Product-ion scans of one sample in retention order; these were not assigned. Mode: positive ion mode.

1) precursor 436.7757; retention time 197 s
++++ (over 50%): 435.082, 417.072, 133.086, 89.058, 341.040, 323.029, 399.062
+++ (15 to 50%): 177.113, 221.139, 199.127, 243.149, 305.018, 418.076, 155.099, 121.028
++ (4 to 15%): 265.166, 221.032, 277.025, 249.032, 165.046, 279.037, 124.078, 166.090, 400.064, 267.039, 90.063, 131.067, 87.042

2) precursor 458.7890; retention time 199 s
++++ (over 50%): 89.058, 133.085, 177.111, 221.137
+++ (15 to 50%): 199.125, 155.098, 175.095, 457.230, 265.166
++ (4 to 15%): 353.216, 243.152, 102.066, 450.787, 188.102, 117.089, 144.074, 178.116, 134.088, 87.039, 124.082, 168.105, 254.140, 415.254, 450.275, 120.078, 422.068, 239.148, 146.092

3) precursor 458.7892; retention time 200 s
++++ (over 50%): 133.085, 89.058, 177.112
+++ (15 to 50%): 221.138, 199.125, 243.152, 87.043
++ (4 to 15%): 102.067, 155.098, 450.275, 265.166, 131.065, 107.069, 144.077, 450.773, 239.145, 287.175, 175.093, 124.077, 178.113, 309.185, 232.127, 164.102
+ (up to 4%): 283.168, 458.786, 151.094, 134.087, 266.171

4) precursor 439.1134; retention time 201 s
++++ (over 50%): 286.070
+++ (15 to 50%): 268.060, 242.081, 240.065, 192.028, 252.075, 287.073
++ (4 to 15%): 258.076, 224.070, 148.039, 184.075, 269.063, 212.070, 174.018, 214.086, 243.084, 154.048
+ (up to 4%): 241.068, 196.074, 146.023, 225.071, 253.078, 288.077, 193.032, 167.071, 183.068, 259.080, 213.072

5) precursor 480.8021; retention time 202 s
++++ (over 50%): 133.084, 89.058, 177.111
+++ (15 to 50%): 221.136, 199.124, 243.149, 155.099, 265.166
++ (4 to 15%): 472.290, 479.250, 124.081, 102.067, 87.042, 166.084, 80.054, 232.129, 472.782, 283.170, 353.217, 480.807, 287.175, 131.068, 478.175, 327.198, 133.062, 188.105, 240.145, 397.235

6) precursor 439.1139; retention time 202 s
++++ (over 50%): 286.070, 268.059
+++ (15 to 50%): 240.065, 242.080, 192.028, 252.076, 224.070, 258.074
++ (4 to 15%): 269.062, 148.039, 287.074, 174.017, 212.070, 184.075, 214.087, 243.083, 196.075, 241.069, 154.046, 225.076, 253.078
+ (up to 4%): 146.023, 193.031, 213.076, 167.073, 185.079, 286.023, 169.063

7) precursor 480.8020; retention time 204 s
++++ (over 50%): 133.084, 89.058
+++ (15 to 50%): 177.111, 155.098, 199.125, 221.140, 87.042, 80.054, 472.294, 243.149, 168.106, 124.081
++ (4 to 15%): 478.164, 102.064, 144.076, 103.038, 146.098, 134.088, 309.199, 353.226, 90.061, 460.148, 119.083, 328.181, 442.145, 441.261, 404.676, 479.212

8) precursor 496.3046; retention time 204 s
++++ (over 50%): 133.086, 89.058, 177.112
+++ (15 to 50%): 221.137, 199.125, 155.098, 124.080
++ (4 to 15%): 102.067, 80.054, 87.041, 487.797, 488.303, 494.271, 103.037, 243.151, 479.280, 107.071, 265.167, 464.096, 146.093, 309.191, 463.191
+ (up to 4%): 134.088, 222.147, 90.060, 135.101, 164.106, 418.731

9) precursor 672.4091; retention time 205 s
++++ (over 50%): 663.897, 664.401, 133.085, 655.386, 177.111, 666.876, 89.059
+++ (15 to 50%): 672.412, 655.884, 666.377, 664.897, 481.258, 199.093, 155.072, 195.122, 349.186
++ (4 to 15%): 463.257, 525.297, 221.138, 437.232, 669.164, 134.090, 239.143, 393.210, 569.305, 375.197, 512.060, 664.834

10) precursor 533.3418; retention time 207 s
++++ (over 50%): 133.085, 89.058, 524.832, 177.111
+++ (15 to 50%): 525.328, 193.049, 221.140, 516.310, 533.346, 527.305, 265.166, 516.816, 527.812, 243.150, 525.828
++ (4 to 15%): 87.043, 188.102, 199.128, 254.144, 517.312, 295.699, 232.131, 287.176, 252.167, 124.079, 155.098, 237.076, 149.023

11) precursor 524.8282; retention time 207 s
++++ (over 50%): 89.059, 133.085
+++ (15 to 50%): 177.111, 221.138, 199.124, 243.149
++ (4 to 15%): 265.162, 87.042, 516.316, 155.099, 131.070, 80.054, 124.083, 523.273, 144.075, 516.826, 107.068, 472.294, 208.133, 111.074, 102.064
+ (up to 4%): 321.193, 309.189, 317.703, 134.085, 384.238, 126.090, 295.702

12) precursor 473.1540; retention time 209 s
++++ (over 50%): 436.130, 454.140
+++ (15 to 50%): 473.154, 437.132, 455.143
++ (4 to 15%): 408.136, 470.266, 291.111, 263.117, 345.183, 456.143, 392.136, 409.135, 186.054, 235.122, 438.135
+ (up to 4%): 471.269, 380.136, 346.181, 237.102, 264.121, 436.026, 166.088, 289.096, 471.168, 302.104, 207.092, 352.146

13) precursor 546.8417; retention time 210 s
++++ (over 50%): 133.083, 89.058, 177.112
+++ (15 to 50%): 221.139, 243.151, 265.163, 80.055
++ (4 to 15%): 87.043, 397.254, 210.113, 155.100, 124.081, 199.122, 134.092, 407.157, 543.812, 166.088, 102.068, 131.069, 538.828, 526.084, 164.108, 322.066, 538.318, 309.187, 510.086, 546.838, 190.082

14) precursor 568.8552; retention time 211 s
++++ (over 50%): 89.058, 133.086, 177.111
+++ (15 to 50%): 221.139, 243.151
++ (4 to 15%): 265.165, 102.067, 146.092, 560.850, 287.178, 87.043, 199.124, 560.341, 274.185, 175.094, 124.080, 134.086, 178.116, 309.188, 144.074, 567.307, 90.063, 567.188, 353.216, 547.352, 222.140, 254.144, 426.128

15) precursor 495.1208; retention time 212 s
++++ (over 50%): 476.107, 458.096, 440.086
+++ (15 to 50%): 495.123, 341.041, 477.115, 459.098, 399.068
++ (4 to 15%): 184.073, 417.070, 430.106, 89.057, 278.066, 315.073, 353.055, 133.082, 323.027, 306.064, 313.083, 414.108, 478.111, 343.068, 279.077, 461.083, 412.092, 425.065, 384.097, 441.089

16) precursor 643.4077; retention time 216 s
++++ (over 50%): 643.410, 89.058, 133.085, 634.898
+++ (15 to 50%): 635.394, 177.110, 221.136, 626.384, 166.086, 144.077, 635.891
++ (4 to 15%): 124.080, 637.378, 102.067, 609.241, 164.103, 309.190, 87.042, 134.089, 155.098, 317.705, 199.127, 265.160, 318.205, 626.887, 636.400, 627.250, 131.079

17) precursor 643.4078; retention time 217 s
++++ (over 50%): 643.409, 133.085, 634.897, 89.059
+++ (15 to 50%): 177.113, 635.397, 635.902
++ (4 to 15%): 87.042, 102.067, 638.380, 637.374, 144.077, 221.140, 124.079, 199.129, 626.386, 175.097, 636.408, 296.116, 295.692, 609.234, 276.156, 296.197, 637.883, 90.061, 371.236, 432.281, 166.086

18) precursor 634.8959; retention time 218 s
++++ (over 50%): 89.058, 133.086, 177.113
+++ (15 to 50%): 221.136, 243.152, 634.898, 155.098, 199.126, 124.082, 239.123
++ (4 to 15%): 102.068, 147.067, 87.041, 339.717, 478.187, 626.385, 451.109, 584.023, 131.068, 479.151, 111.070, 232.132, 339.070, 103.036, 371.236, 383.745, 422.061, 479.198

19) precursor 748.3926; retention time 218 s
++++ (over 50%): 180.101
++ (4 to 15%): 748.391, 181.106, 444.213, 305.184, 303.169
+ (up to 4%): 746.374, 306.193, 138.091, 304.174, 745.356, 133.086, 126.085, 121.084, 445.214, 182.106, 124.074, 120.081

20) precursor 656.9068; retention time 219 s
++++ (over 50%): 133.084, 655.132, 89.060, 177.113, 637.116
+++ (15 to 50%): 619.116, 656.911, 638.117, 620.111, 498.262, 221.138, 178.113, 639.116, 602.103, 601.102, 131.070, 243.156
++ (4 to 15%): 583.093, 646.144, 151.064, 210.117, 499.268, 561.136, 397.231, 655.339, 405.184, 275.049, 398.223

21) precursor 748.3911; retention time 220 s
++++ (over 50%): 180.101
+++ (15 to 50%): 303.169
++ (4 to 15%): 748.394, 444.215, 305.185, 746.385, 181.104, 304.175
+ (up to 4%): 317.112, 126.092, 124.077, 445.217, 120.079, 133.082, 593.302, 179.099

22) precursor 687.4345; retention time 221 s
++++ (over 50%): 687.433, 89.059, 133.087, 678.926
+++ (15 to 50%): 177.110, 679.426
++ (4 to 15%): 144.077, 681.394, 679.927, 680.430, 87.042, 338.082, 247.073, 684.355, 265.136, 265.172, 102.070, 164.104, 232.125, 199.125, 219.118, 613.393, 309.187, 685.219, 180.097, 131.083, 685.278, 134.088

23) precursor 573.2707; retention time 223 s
++++ (over 50%): 317.113
+++ (15 to 50%): 444.215, 130.064, 299.101, 318.115
++ (4 to 15%): 442.195, 319.121, 300.107, 445.214, 131.067, 571.252, 281.091, 426.204, 255.111
+ (up to 4%): 287.108, 554.119, 138.091, 301.119, 443.198, 573.268, 237.104, 353.177, 166.085, 302.123, 538.087, 540.089, 445.171, 398.210

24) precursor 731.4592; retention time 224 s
++++ (over 50%): 731.464, 133.085
+++ (15 to 50%): 177.113, 723.446, 89.059, 722.951, 728.365
++ (4 to 15%): 221.145, 275.105, 725.420, 479.198, 81.069, 603.132, 188.098, 554.155, 678.093, 694.188, 717.294, 297.037, 171.126, 342.199, 346.709, 355.252, 593.336, 729.370, 673.201, 723.944, 124.078

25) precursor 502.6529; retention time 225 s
++++ (over 50%): 133.085, 89.058, 177.112
+++ (15 to 50%): 124.078, 221.135, 166.087, 500.120, 146.093, 265.167
++ (4 to 15%): 87.042, 210.115, 155.096, 144.074, 129.052, 177.045, 131.067, 208.065, 175.101, 345.143, 135.092, 232.129, 249.132, 388.454, 273.122, 274.174, 493.671, 500.327, 353.263

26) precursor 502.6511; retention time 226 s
++++ (over 50%): 133.086, 177.113, 89.058
+++ (15 to 50%): 124.079, 155.099, 80.054, 199.125, 221.139, 102.066, 500.120, 265.164
++ (4 to 15%): 283.166, 146.092, 243.147, 131.069, 224.060, 309.185, 144.079, 164.098, 307.147, 342.704, 485.334, 152.059, 181.050, 464.090, 181.108, 256.836, 288.182

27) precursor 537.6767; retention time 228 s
++++ (over 50%): 133.085, 89.058, 177.111
+++ (15 to 50%): 199.123, 80.053, 221.139, 102.065, 243.152, 265.169, 155.099, 146.094, 124.080, 168.109
++ (4 to 15%): 87.046, 536.176, 533.651, 131.068, 232.130, 90.061, 107.065, 188.105, 246.076, 375.740, 148.035, 191.125, 254.144, 178.115, 186.118

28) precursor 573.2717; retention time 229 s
++++ (over 50%): 444.212, 130.064
+++ (15 to 50%): 445.219, 570.311, 573.272, 426.205
++ (4 to 15%): 133.083, 309.054, 446.222, 412.311, 571.309, 301.118, 570.256, 452.120, 571.248, 261.065, 554.080, 317.113, 87.041, 537.266, 274.098, 453.128, 463.250
+ (up to 4%): 438.198, 131.067, 319.121, 384.193, 520.088

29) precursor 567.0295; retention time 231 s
++++ (over 50%): 133.085, 89.058, 177.109, 221.138
+++ (15 to 50%): 102.065, 124.078, 155.095, 265.161, 199.125, 87.043, 146.093, 261.066, 166.086
++ (4 to 15%): 563.006, 80.055, 510.289, 306.211, 550.288, 134.091, 563.665, 243.144, 551.117, 563.337, 512.814, 564.321, 168.111, 178.114, 486.957

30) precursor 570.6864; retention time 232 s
++++ (over 50%): 133.083, 89.058, 177.113
+++ (15 to 50%): 155.100, 279.079, 221.134, 243.151, 175.091, 188.104, 398.246
++ (4 to 15%): 412.314, 239.125, 80.052, 144.073, 134.089, 309.055, 509.702, 557.332, 215.125, 239.080, 126.091, 132.100, 567.269, 199.122, 186.111, 325.256, 295.687, 190.117

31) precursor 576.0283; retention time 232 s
++++ (over 50%): 133.085, 221.137, 177.111, 89.058
+++ (15 to 50%): 444.218, 124.079, 426.200, 177.090, 309.197, 199.131, 79.053, 574.263, 178.118, 130.066, 317.705, 445.218, 502.159, 573.267, 87.045, 469.175
++ (4 to 15%): 175.093, 341.692, 573.119, 318.115, 230.074, 172.081, 315.199, 334.161

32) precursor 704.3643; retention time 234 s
++++ (over 50%): 660.372, 704.362, 661.380, 410.205
+++ (15 to 50%): 338.186, 536.296, 463.269, 701.453, 701.400, 702.387, 89.063, 464.275, 535.294, 701.945, 411.210, 283.163, 537.310, 565.292, 331.159, 688.371, 320.153, 701.282, 403.125, 452.219, 79.052
++ (4 to 15%): 381.176, 564.292, 317.711

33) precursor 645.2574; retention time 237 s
++++ (over 50%): 645.255
++ (4 to 15%): 133.087, 585.234, 567.226, 299.140, 627.245, 643.264, 221.139, 628.249, 483.195, 507.214, 603.239, 193.104, 643.131, 374.159, 602.235, 513.246, 358.147, 466.195, 635.743, 220.061, 309.051, 431.209, 459.183, 512.212, 341.139, 606.113, 374.196

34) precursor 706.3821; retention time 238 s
++++ (over 50%): 662.390, 706.378
+++ (15 to 50%): 663.397, 508.287
++ (4 to 15%): 322.176, 538.308, 563.275, 425.265, 243.110, 89.058, 538.272, 133.084, 323.176, 490.273, 704.351, 149.094, 703.899, 263.150, 664.410, 660.374, 533.644, 665.236, 370.207, 173.130, 408.189, 537.315, 690.376, 365.190

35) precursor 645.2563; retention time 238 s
++++ (over 50%): 645.258
+++ (15 to 50%): 133.083, 177.110, 89.058, 243.159, 567.220, 585.237, 628.280
++ (4 to 15%): 627.247, 540.234, 475.921, 599.243, 299.144, 424.189, 477.026, 506.224, 166.086, 544.295, 617.323, 419.216, 468.518, 472.661, 501.688, 327.200, 467.209, 443.163, 342.151, 296.175

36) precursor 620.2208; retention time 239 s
++++ (over 50%): 540.008, 495.135
+++ (15 to 50%): 245.936, 477.988, 269.938, 289.938, 475.998, 393.968, 247.932, 455.990, 558.017, 351.965, 309.948, 254.925, 349.962, 373.962, 248.913, 477.130, 274.931
++ (4 to 15%): 229.920, 331.955, 311.946, 243.942, 329.959, 459.117, 292.932, 266.927, 183.956

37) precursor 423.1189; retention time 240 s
++++ (over 50%): 252.064, 270.076, 224.070, 242.080
+++ (15 to 50%): 226.086, 168.079, 180.080, 154.047, 243.081, 253.073, 196.076, 208.071, 271.079, 423.116, 174.016
++ (4 to 15%): 236.078, 421.092, 135.028, 229.053, 227.080, 136.041, 153.039, 369.233, 389.081, 387.257, 192.026, 269.950, 110.104

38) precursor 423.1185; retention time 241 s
++++ (over 50%): 270.075, 252.065, 242.080
+++ (15 to 50%): 224.070, 423.118, 226.087, 236.082
++ (4 to 15%): 154.050, 168.080, 271.078, 253.068, 243.083, 180.083, 135.030, 192.027, 208.074, 167.069, 197.080, 148.037, 237.084, 196.073, 225.074, 136.037, 198.089, 117.088, 146.026, 153.044
+ (up to 4%): 149.045

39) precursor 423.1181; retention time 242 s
++++ (over 50%): 270.075, 252.065, 242.080
+++ (15 to 50%): 224.071, 423.120, 236.081, 196.075, 226.087, 148.039, 168.076
++ (4 to 15%): 175.131, 154.047, 180.080, 208.076, 181.084, 253.070, 271.081, 243.081, 167.074, 237.085, 209.057, 174.018, 198.093, 227.086, 153.046, 117.091, 251.176, 192.027

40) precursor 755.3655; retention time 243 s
++++ (over 50%): 268.132, 343.164
+++ (15 to 50%): 301.158, 344.169, 280.137, 403.205, 631.276, 591.326, 345.175, 269.134
++ (4 to 15%): 755.356, 594.334, 131.075, 373.182, 468.243, 592.331, 595.358, 170.104, 291.171, 393.211, 225.141, 632.264, 594.260, 123.044, 211.143, 395.225, 599.265, 721.250

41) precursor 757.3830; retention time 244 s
++++ (over 50%): 268.132, 344.173, 301.156, 343.165
+++ (15 to 50%): 757.386, 280.130, 269.137, 403.193, 393.218, 755.366
++ (4 to 15%): 632.295, 593.336, 469.256, 404.203, 568.279, 467.233, 594.339, 133.081, 302.153, 281.137, 270.142, 633.288, 591.319, 459.201, 465.206, 468.250, 394.215, 283.143

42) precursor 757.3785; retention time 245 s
++++ (over 50%): 268.132, 343.165
+++ (15 to 50%): 757.379, 344.170, 403.202, 301.156, 393.215, 280.129, 593.337, 755.365
++ (4 to 15%): 594.342, 302.151, 404.207, 345.168, 269.138, 632.297, 468.249, 395.234, 469.256, 465.204, 194.097, 591.314, 270.147, 341.147, 303.177, 164.066, 445.224, 570.289

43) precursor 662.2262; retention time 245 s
++++ (over 50%): 662.228
+++ (15 to 50%): 644.222, 626.198, 645.201, 645.116
++ (4 to 15%): 600.213, 133.084, 105.031, 420.702, 582.126, 329.109, 586.207, 596.792, 610.105, 627.113, 395.139, 528.164, 582.223, 419.148, 450.216, 609.199, 555.227, 340.119, 124.078, 423.239, 516.155, 543.192, 367.201

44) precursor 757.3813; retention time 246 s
++++ (over 50%): 268.133, 343.164, 344.171
+++ (15 to 50%): 301.156, 757.391, 269.134, 593.341, 393.216, 285.157
++ (4 to 15%): 303.170, 403.196, 632.306, 280.133, 345.177, 395.230, 302.155, 465.193, 405.209, 568.274, 394.222, 469.259, 755.367, 591.326, 594.353, 270.147, 164.068, 570.303, 468.235

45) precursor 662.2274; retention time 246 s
++++ (over 50%): 662.224
+++ (15 to 50%): 645.126, 644.212, 133.084, 626.208, 177.111, 395.061, 645.241
++ (4 to 15%): 555.217, 610.105, 570.227, 371.134, 624.296, 399.180, 609.183, 279.155, 644.329, 89.058, 297.130, 581.184, 218.125, 583.206, 173.038, 512.163, 251.096, 368.067, 468.207, 604.185

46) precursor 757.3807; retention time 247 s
++++ (over 50%): 268.133, 343.166
+++ (15 to 50%): 344.173, 757.376, 269.135, 280.134, 270.149, 301.154, 593.331, 393.219, 395.238, 403.202, 303.171, 594.338
++ (4 to 15%): 405.213, 469.257, 271.143, 285.162, 445.209, 755.380, 468.247, 284.146, 342.130, 632.294, 594.286, 570.298, 281.133, 345.177

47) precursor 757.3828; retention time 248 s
++++ (over 50%): 303.171, 344.173, 270.148, 280.132, 268.130, 343.163
+++ (15 to 50%): 757.373, 301.151, 395.229, 393.219, 593.333, 632.294, 467.226, 405.214, 210.126, 403.194, 595.346, 269.136, 252.136, 342.131, 755.362, 470.271, 345.170, 445.211, 469.262, 468.245, 302.159, 133.090

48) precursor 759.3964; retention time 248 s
++++ (over 50%): 395.234, 303.170, 270.149, 280.132
+++ (15 to 50%): 344.170, 210.125, 304.174, 268.135, 759.394, 593.330, 343.164, 595.351, 757.380, 345.179, 470.266, 405.224, 469.251, 342.132, 445.214, 269.136, 406.220
++ (4 to 15%): 393.220, 252.135, 596.345, 285.159, 396.228, 570.282, 632.298

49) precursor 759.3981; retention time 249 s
++++ (over 50%): 270.148, 303.169, 280.131, 395.232
+++ (15 to 50%): 595.346, 759.389, 470.270, 210.130, 342.135, 345.182, 405.221, 396.242, 344.167, 757.378, 268.136, 281.138, 467.218, 252.135, 304.174, 596.352
++ (4 to 15%): 271.152, 343.158, 406.227, 594.329, 269.137, 193.101, 126.088, 593.332

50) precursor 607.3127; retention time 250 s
++++ (over 50%): 589.306, 166.085, 607.318
+++ (15 to 50%): 301.153, 590.313, 291.170, 465.224, 464.218, 293.193, 167.088, 289.153, 299.141, 480.212, 406.214, 273.161
++ (4 to 15%): 148.074, 275.174, 346.192, 462.188, 605.330, 467.231, 407.203, 133.088, 401.150, 360.161, 482.229, 392.214, 542.050

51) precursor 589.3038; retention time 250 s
++++ (over 50%): 466.231, 589.305
+++ (15 to 50%): 464.219, 299.139, 467.237, 465.225, 346.196, 406.212, 197.102, 392.200, 587.323, 587.302
++ (4 to 15%): 334.192, 287.105, 333.184, 348.208, 422.228, 302.174, 79.050, 405.203, 394.750, 283.145, 421.235, 142.876, 300.140, 318.155, 563.778, 507.295

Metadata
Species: Homo sapiens
Instrument: maXis
Study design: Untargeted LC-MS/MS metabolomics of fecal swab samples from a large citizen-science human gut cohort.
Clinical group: unhealthy (not otherwise specified)
Extract: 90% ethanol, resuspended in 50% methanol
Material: feces
Data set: AmericanGut3K dataset
